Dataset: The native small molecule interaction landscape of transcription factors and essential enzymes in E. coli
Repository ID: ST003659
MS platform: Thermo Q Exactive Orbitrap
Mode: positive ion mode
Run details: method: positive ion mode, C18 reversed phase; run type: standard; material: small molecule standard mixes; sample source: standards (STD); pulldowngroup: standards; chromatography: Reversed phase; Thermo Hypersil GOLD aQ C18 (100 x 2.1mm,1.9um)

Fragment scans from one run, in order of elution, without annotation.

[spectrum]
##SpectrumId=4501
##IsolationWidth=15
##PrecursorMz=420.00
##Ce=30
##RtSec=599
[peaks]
  57.071/43%
  64.978/21%
  69.071/10%
  71.086/77%
  80.948/40%
  81.070/12%
  82.945/10%
  85.102/41%
  89.060/18%
  90.977/17%
  93.037/10%
  109.101/11%
  119.086/100%
  120.089/10%
  123.042/10%
  127.148/13%
  133.086/10%
  149.023/67%
  237.079/37%
  239.149/19%
  413.266/15%
  417.345/16%

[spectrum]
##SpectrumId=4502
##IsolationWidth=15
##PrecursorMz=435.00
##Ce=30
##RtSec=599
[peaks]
  51.941/27%
  55.055/19%
  57.071/34%
  64.978/40%
  69.071/27%
  71.086/22%
  80.948/95%
  81.070/24%
  82.945/28%
  89.060/100%
  90.977/97%
  95.086/37%
  97.101/20%
  109.102/32%
  123.042/20%
  133.086/35%
  158.964/20%
  185.030/20%
  226.952/32%
  237.079/56%
  239.149/76%
  429.318/43%

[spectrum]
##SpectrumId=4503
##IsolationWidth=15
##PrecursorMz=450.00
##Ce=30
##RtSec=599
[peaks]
  57.071/34%
  59.061/60%
  64.978/63%
  69.071/40%
  71.086/37%
  80.948/100%
  82.945/27%
  83.086/27%
  85.102/27%
  89.060/78%
  90.977/58%
  91.058/33%
  93.037/29%
  95.086/51%
  109.101/27%
  133.086/31%
  149.023/74%
  239.148/76%
  428.133/57%
  443.336/83%
  444.335/37%
  445.159/29%

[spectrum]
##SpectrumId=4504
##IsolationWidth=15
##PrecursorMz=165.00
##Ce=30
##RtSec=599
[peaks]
  51.940/19%
  72.044/15%
  72.937/15%
  81.069/15%
  89.070/18%
  90.947/21%
  104.964/26%
  107.086/14%
  109.065/22%
  114.948/15%
  119.951/19%
  122.974/25%
  123.080/21%
  132.959/52%
  134.073/19%
  157.018/23%
  158.017/23%
  158.154/15%
  159.013/14%
  163.039/19%
  163.111/100%
  163.977/13%

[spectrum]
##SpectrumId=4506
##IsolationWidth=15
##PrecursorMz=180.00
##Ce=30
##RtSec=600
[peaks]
  51.941/28%
  67.936/16%
  73.029/15%
  95.086/17%
  102.948/21%
  114.948/13%
  116.966/37%
  119.951/25%
  123.080/20%
  130.982/32%
  132.102/16%
  132.959/38%
  144.997/18%
  149.023/16%
  159.013/100%
  160.014/13%
  161.009/13%
  163.977/27%
  171.014/14%
  172.993/16%
  177.956/23%
  178.108/20%

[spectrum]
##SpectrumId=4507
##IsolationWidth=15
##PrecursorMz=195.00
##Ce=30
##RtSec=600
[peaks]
  57.071/19%
  67.055/9%
  69.071/27%
  74.097/34%
  81.070/12%
  83.086/10%
  89.060/13%
  95.086/20%
  100.076/11%
  107.086/11%
  109.101/12%
  111.117/12%
  121.101/13%
  132.102/15%
  139.112/19%
  156.998/57%
  172.993/24%
  185.029/10%
  187.009/100%
  188.009/13%
  191.143/12%
  195.174/15%

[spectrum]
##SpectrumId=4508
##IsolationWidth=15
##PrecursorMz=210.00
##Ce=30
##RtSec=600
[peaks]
  57.071/9%
  80.948/20%
  95.086/8%
  141.000/11%
  149.023/12%
  156.998/11%
  158.027/7%
  160.917/24%
  163.977/6%
  171.014/55%
  174.932/10%
  175.904/8%
  177.956/8%
  186.969/36%
  187.009/27%
  188.948/13%
  192.962/10%
  201.024/97%
  202.025/12%
  202.964/100%
  209.117/9%
  209.153/8%

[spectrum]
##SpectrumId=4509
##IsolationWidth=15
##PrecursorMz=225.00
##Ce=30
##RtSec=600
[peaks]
  53.039/9%
  57.071/13%
  69.071/10%
  81.070/11%
  90.977/100%
  93.070/24%
  95.049/19%
  95.086/15%
  107.086/9%
  121.065/10%
  121.101/9%
  141.000/14%
  165.055/17%
  171.014/24%
  185.029/56%
  187.009/22%
  201.024/33%
  215.040/78%
  216.041/12%
  217.019/13%
  219.046/11%
  224.128/35%

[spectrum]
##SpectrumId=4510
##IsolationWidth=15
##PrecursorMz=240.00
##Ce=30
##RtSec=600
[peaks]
  51.941/8%
  57.071/24%
  58.066/42%
  69.070/10%
  81.070/17%
  83.086/8%
  89.060/8%
  91.058/17%
  95.086/15%
  123.117/15%
  171.013/12%
  201.024/21%
  218.868/9%
  223.063/25%
  226.893/19%
  231.035/23%
  235.169/9%
  237.079/100%
  237.147/12%
  238.080/22%
  239.070/63%
  240.074/12%

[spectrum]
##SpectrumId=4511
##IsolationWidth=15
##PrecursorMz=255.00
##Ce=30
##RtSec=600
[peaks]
  51.941/36%
  55.055/18%
  57.071/51%
  67.055/19%
  69.071/22%
  80.948/24%
  81.070/36%
  83.086/21%
  90.977/40%
  95.086/33%
  98.984/28%
  109.101/26%
  185.030/28%
  209.117/17%
  215.040/43%
  218.868/39%
  233.153/20%
  245.051/50%
  249.184/100%
  250.188/19%
  251.126/26%
  253.140/19%
